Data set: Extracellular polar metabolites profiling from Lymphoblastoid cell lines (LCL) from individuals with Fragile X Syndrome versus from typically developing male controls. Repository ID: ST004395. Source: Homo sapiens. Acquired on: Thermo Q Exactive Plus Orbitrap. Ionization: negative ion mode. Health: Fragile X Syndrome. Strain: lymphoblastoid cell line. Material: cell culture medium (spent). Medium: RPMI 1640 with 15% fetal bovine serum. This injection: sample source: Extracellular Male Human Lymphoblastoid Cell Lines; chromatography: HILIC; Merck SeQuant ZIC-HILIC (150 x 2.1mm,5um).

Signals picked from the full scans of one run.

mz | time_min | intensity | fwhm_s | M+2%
146.054 | 13.34 | 7.4e4 | 15 | -
301.051 | 13.34 | 6.8e4 | 22 | -
193.072 | 13.34 | 6.4e4 | 12 | -
107.036 | 13.34 | 5.8e4 | 12 | -
151.061 | 13.34 | 5.8e4 | 15 | -
172.051 | 13.34 | 5.6e4 | 12 | -
158.071 | 13.34 | 5.5e4 | 13 | -
169.051 | 13.34 | 5.5e4 | 13 | -
159.030 | 13.34 | 5.2e4 | 13 | -
176.082 | 13.34 | 4.7e4 | 15 | -
180.077 | 13.34 | 4.3e4 | 9 | -
235.078 | 13.36 | 1.6e5 | 28 | -
162.959 | 13.39 | 7.7e4 | 9 | -
315.045 | 13.39 | 4.9e4 | 19 | -
136.050 | 13.41 | 2.9e5 | 10 | -
159.893 | 13.44 | 4.7e4 | 61 | -
74.023 | 13.46 | 1.7e5 | 41 | -
112.936 | 13.46 | 6.2e4 | 16 | -
96.976 | 13.49 | 1.5e5 | 52 | -
78.958 | 13.51 | 3.2e5 | 30 | -
158.035 | 13.53 | 7.2e4 | 10 | -
199.073 | 13.53 | 5.0e4 | 13 | -
135.066 | 13.53 | 4.9e4 | 10 | -
176.082 | 13.53 | 4.5e4 | 10 | -
143.035 | 13.53 | 4.4e4 | 15 | -
187.119 | 13.61 | 1.4e5 | 18 | -
91.029 | 13.63 | 3.8e5 | 7 | -
211.073 | 13.63 | 7.2e4 | 18 | -
220.083 | 13.63 | 4.7e4 | 5 | -
107.036 | 13.63 | 4.6e4 | 12 | -
121.028 | 13.68 | 3.3e5 | 26 | -
143.107 | 13.68 | 2.9e5 | 9 | -
160.062 | 13.85 | 6.8e4 | 22 | -
132.019 | 13.85 | 6.2e4 | 7 | -
193.072 | 13.85 | 5.8e4 | 12 | -
203.057 | 13.85 | 5.7e4 | 18 | -
176.057 | 13.85 | 5.0e4 | 18 | -
118.950 | 13.85 | 4.7e4 | 142 | -
136.050 | 13.88 | 4.1e5 | 19 | -
94.003 | 13.88 | 1.0e5 | 7 | -
151.061 | 13.88 | 6.7e4 | 16 | -
137.046 | 13.88 | 5.9e4 | 25 | -
172.051 | 13.88 | 5.5e4 | 16 | -
180.077 | 13.88 | 4.8e4 | 12 | -
131.089 | 13.92 | 6.8e4 | 67 | -
95.979 | 13.97 | 2.3e5 | 134 | -
156.056 | 13.97 | 7.7e4 | 19 | -
199.062 | 13.97 | 6.6e4 | 23 | -
155.035 | 13.97 | 6.4e4 | 9 | -
148.062 | 13.97 | 6.2e4 | 4 | -
226.073 | 13.97 | 5.7e4 | 4 | -
218.068 | 13.97 | 5.4e4 | 13 | -
143.035 | 13.97 | 5.3e4 | 15 | -
185.046 | 13.97 | 5.1e4 | 23 | -
132.039 | 13.97 | 4.9e4 | 16 | -
147.055 | 13.97 | 4.5e4 | 22 | -
117.045 | 13.97 | 4.4e4 | 22 | -
78.958 | 14.00 | 2.9e5 | 53 | -
72.008 | 14.00 | 4.5e4 | 171 | -
116.930 | 14.02 | 5.2e4 | 6 | -
91.029 | 14.05 | 3.3e5 | 4 | -
143.107 | 14.22 | 3.3e5 | 32 | -
162.959 | 14.29 | 2.2e5 | 79 | -
150.066 | 14.36 | 3.5e5 | 23 | -
93.008 | 14.36 | 3.3e5 | 13 | -
172.062 | 14.36 | 2.9e5 | 12 | -
119.024 | 14.36 | 2.9e5 | 22 | -
173.046 | 14.36 | 2.8e5 | 15 | -
146.035 | 14.36 | 2.6e5 | 13 | -
201.077 | 14.36 | 2.1e5 | 15 | -
158.046 | 14.36 | 1.9e5 | 12 | -
184.062 | 14.36 | 1.9e5 | 15 | -
116.024 | 14.36 | 1.9e5 | 18 | -
117.020 | 14.36 | 1.8e5 | 9 | -
214.073 | 14.36 | 1.8e5 | 13 | -
174.066 | 14.36 | 1.7e5 | 9 | -
210.078 | 14.36 | 1.6e5 | 15 | -
196.062 | 14.36 | 1.5e5 | 15 | -
228.089 | 14.36 | 1.4e5 | 3 | -
205.072 | 14.36 | 1.4e5 | 13 | -
200.057 | 14.36 | 1.4e5 | 6 | -
213.089 | 14.36 | 1.3e5 | 18 | -
169.051 | 14.36 | 1.3e5 | 9 | -
212.094 | 14.36 | 1.2e5 | 15 | -
156.056 | 14.36 | 1.2e5 | 10 | -
158.035 | 14.36 | 1.2e5 | 12 | -
147.030 | 14.36 | 1.2e5 | 12 | -
132.019 | 14.36 | 1.2e5 | 9 | -
225.089 | 14.36 | 1.1e5 | 3 | -
200.093 | 14.36 | 1.1e5 | 22 | -
159.030 | 14.36 | 1.1e5 | 15 | -
176.046 | 14.36 | 1.1e5 | 12 | -
226.073 | 14.36 | 1.1e5 | 3 | -
199.062 | 14.36 | 1.1e5 | 16 | -
193.072 | 14.36 | 1.1e5 | 12 | -
199.073 | 14.36 | 1.0e5 | 10 | -
89.013 | 14.36 | 1.0e5 | 28 | -
172.051 | 14.36 | 1.0e5 | 13 | -
107.036 | 14.36 | 9.7e4 | 12 | -
155.035 | 14.36 | 9.6e4 | 12 | -
203.057 | 14.36 | 9.6e4 | 16 | -
211.073 | 14.36 | 9.6e4 | 18 | -
185.046 | 14.36 | 9.5e4 | 12 | -
142.040 | 14.36 | 9.2e4 | 18 | -
204.088 | 14.36 | 8.9e4 | 16 | -
242.104 | 14.36 | 8.6e4 | 3 | -
151.061 | 14.36 | 8.4e4 | 13 | -
143.035 | 14.36 | 8.4e4 | 10 | -
170.046 | 14.36 | 8.4e4 | 9 | -
243.100 | 14.36 | 8.3e4 | 7 | -
217.073 | 14.36 | 8.3e4 | 10 | -
230.104 | 14.36 | 8.0e4 | 3 | -
241.084 | 14.36 | 7.9e4 | 3 | -
237.089 | 14.36 | 7.8e4 | 3 | -
176.057 | 14.36 | 7.7e4 | 10 | -
137.046 | 14.36 | 7.7e4 | 13 | -
158.071 | 14.36 | 7.6e4 | 50 | -
239.105 | 14.36 | 7.4e4 | 3 | -
232.084 | 14.36 | 7.3e4 | 4 | -
255.100 | 14.36 | 7.2e4 | 3 | -
244.084 | 14.36 | 6.9e4 | 3 | -
219.088 | 14.36 | 6.8e4 | 12 | -
190.061 | 14.36 | 6.6e4 | 18 | -
212.057 | 14.36 | 6.6e4 | 13 | -
215.093 | 14.36 | 6.6e4 | 15 | -
115.029 | 14.36 | 6.5e4 | 13 | -
162.030 | 14.36 | 6.4e4 | 61 | -
240.089 | 14.36 | 6.1e4 | 3 | -
192.077 | 14.36 | 6.1e4 | 10 | -
188.093 | 14.36 | 6.0e4 | 18 | -
182.046 | 14.36 | 6.0e4 | 48 | -
223.073 | 14.36 | 5.9e4 | 3 | -
176.082 | 14.36 | 5.6e4 | 34 | -
207.088 | 14.36 | 5.6e4 | 13 | -
253.084 | 14.36 | 5.5e4 | 4 | -
257.116 | 14.36 | 5.5e4 | 4 | -
147.055 | 14.36 | 5.5e4 | 42 | -
246.099 | 14.36 | 5.4e4 | 3 | -
146.045 | 14.36 | 5.3e4 | 31 | -
189.041 | 14.36 | 5.2e4 | 28 | -
220.083 | 14.36 | 5.2e4 | 3 | -
224.094 | 14.36 | 5.0e4 | 3 | -
163.050 | 14.36 | 5.0e4 | 12 | -
110.071 | 14.36 | 4.7e4 | 92 | -
167.057 | 14.36 | 4.7e4 | 35 | -
258.099 | 14.36 | 4.7e4 | 3 | -
104.024 | 14.36 | 4.7e4 | 22 | -
221.067 | 14.36 | 4.7e4 | 3 | -
186.066 | 14.36 | 4.7e4 | 9 | -
267.100 | 14.36 | 4.6e4 | 9 | -
239.068 | 14.36 | 4.6e4 | 3 | -
230.068 | 14.36 | 4.6e4 | 4 | -
238.073 | 14.36 | 4.5e4 | 4 | -
251.105 | 14.36 | 4.4e4 | 13 | -
282.111 | 14.36 | 4.4e4 | 4 | -
254.105 | 14.36 | 4.4e4 | 4 | -
285.110 | 14.36 | 4.4e4 | 4 | -
227.104 | 14.36 | 4.3e4 | 3 | -
119.035 | 14.36 | 4.3e4 | 10 | -
271.095 | 14.36 | 4.3e4 | 4 | -
94.003 | 14.39 | 1.0e5 | 13 | -
133.059 | 14.39 | 8.1e4 | 35 | -
91.029 | 14.44 | 4.0e5 | 10 | -
94.992 | 14.63 | 2.2e5 | 93 | -
96.976 | 14.63 | 1.4e5 | 61 | -
107.036 | 14.63 | 4.7e4 | 22 | -
164.071 | 14.66 | 8.7e4 | 9 | -
94.003 | 14.73 | 1.3e5 | 7 | -
91.029 | 14.83 | 4.1e5 | 7 | -
114.933 | 14.83 | 2.2e5 | 105 | -
142.040 | 14.97 | 6.3e4 | 29 | -
176.082 | 14.97 | 5.0e4 | 22 | -
176.057 | 14.97 | 4.8e4 | 18 | -
121.028 | 15.00 | 3.3e5 | 67 | -
94.003 | 15.00 | 1.4e5 | 9 | -
84.019 | 15.00 | 5.9e4 | 10 | -
143.035 | 15.00 | 5.8e4 | 18 | -
79.029 | 15.00 | 5.6e4 | 13 | -
116.931 | 15.00 | 5.5e4 | 7 | -
148.062 | 15.00 | 5.2e4 | 10 | -
76.003 | 15.00 | 5.1e4 | 7 | -
97.003 | 15.00 | 5.0e4 | 9 | -
120.055 | 15.05 | 3.8e5 | 95 | -
214.073 | 15.05 | 1.4e5 | 12 | -
225.089 | 15.05 | 1.1e5 | 3 | -
158.035 | 15.05 | 9.9e4 | 23 | -
199.062 | 15.05 | 8.8e4 | 23 | -
147.030 | 15.05 | 8.6e4 | 25 | -
169.051 | 15.05 | 8.4e4 | 12 | -
226.073 | 15.05 | 8.4e4 | 4 | -
158.071 | 15.05 | 8.3e4 | 15 | -
155.035 | 15.05 | 7.8e4 | 10 | -
241.084 | 15.05 | 7.7e4 | 3 | -
243.100 | 15.05 | 7.4e4 | 3 | -
132.019 | 15.05 | 7.3e4 | 23 | -
137.046 | 15.05 | 7.3e4 | 10 | -
232.084 | 15.05 | 7.1e4 | 5 | -
177.041 | 15.05 | 6.6e4 | 12 | -
107.036 | 15.05 | 6.5e4 | 9 | -
151.061 | 15.05 | 6.4e4 | 12 | -
217.073 | 15.05 | 5.8e4 | 12 | -
147.055 | 15.05 | 5.5e4 | 18 | -
182.046 | 15.05 | 5.4e4 | 19 | -
174.041 | 15.05 | 4.9e4 | 10 | -
218.068 | 15.05 | 4.9e4 | 12 | -
104.024 | 15.05 | 4.8e4 | 12 | -
149.054 | 15.05 | 4.7e4 | 37 | -
189.041 | 15.05 | 4.7e4 | 10 | -
223.073 | 15.05 | 4.5e4 | 9 | -
178.073 | 15.05 | 4.5e4 | 9 | -
117.045 | 15.05 | 4.5e4 | 13 | -
227.068 | 15.05 | 4.4e4 | 9 | -
187.073 | 15.05 | 4.3e4 | 13 | -
94.992 | 15.07 | 2.4e5 | 19 | -
170.046 | 15.07 | 4.4e4 | 15 | -
161.913 | 15.14 | 6.2e4 | 143 | -
91.029 | 15.29 | 3.6e5 | 7 | -
94.992 | 15.29 | 2.5e5 | 18 | -
143.107 | 15.36 | 3.5e5 | 18 | -
185.046 | 15.36 | 4.8e4 | 20 | -
143.035 | 15.36 | 4.5e4 | 6 | -
177.041 | 15.44 | 5.3e4 | 34 | -
176.057 | 15.44 | 4.3e4 | 32 | -
94.003 | 15.46 | 1.3e5 | 6 | -
117.020 | 15.46 | 1.1e5 | 10 | -
104.024 | 15.46 | 6.8e4 | 4 | -
79.029 | 15.46 | 4.9e4 | 20 | -
94.040 | 15.46 | 4.6e4 | 16 | -
107.036 | 15.46 | 4.5e4 | 18 | -
140.964 | 15.58 | 4.5e4 | 105 | -
96.983 | 15.61 | 4.4e4 | 38 | -
143.107 | 15.66 | 3.0e5 | 16 | -
117.020 | 15.68 | 8.5e4 | 10 | -
190.061 | 15.68 | 5.2e4 | 47 | -
107.036 | 15.78 | 4.5e4 | 6 | -
94.992 | 15.80 | 3.0e5 | 29 | -
168.040 | 15.88 | 4.4e4 | 22 | -
107.036 | 15.97 | 4.5e4 | 10 | -
143.107 | 16.00 | 3.3e5 | 15 | -
162.959 | 16.00 | 2.9e5 | 76 | -
215.093 | 16.00 | 5.1e4 | 15 | -
115.029 | 16.00 | 4.7e4 | 19 | -
203.057 | 16.12 | 5.8e4 | 32 | -
147.055 | 16.14 | 4.5e4 | 29 | -
121.028 | 16.17 | 3.5e5 | 60 | -
176.071 | 16.17 | 5.6e4 | 275 | -
94.992 | 16.29 | 3.4e5 | 31 | -
115.029 | 16.34 | 5.4e4 | 10 | -
76.003 | 16.34 | 4.5e4 | 6 | -
104.024 | 16.34 | 4.4e4 | 15 | -
123.038 | 16.34 | 4.4e4 | 6 | -
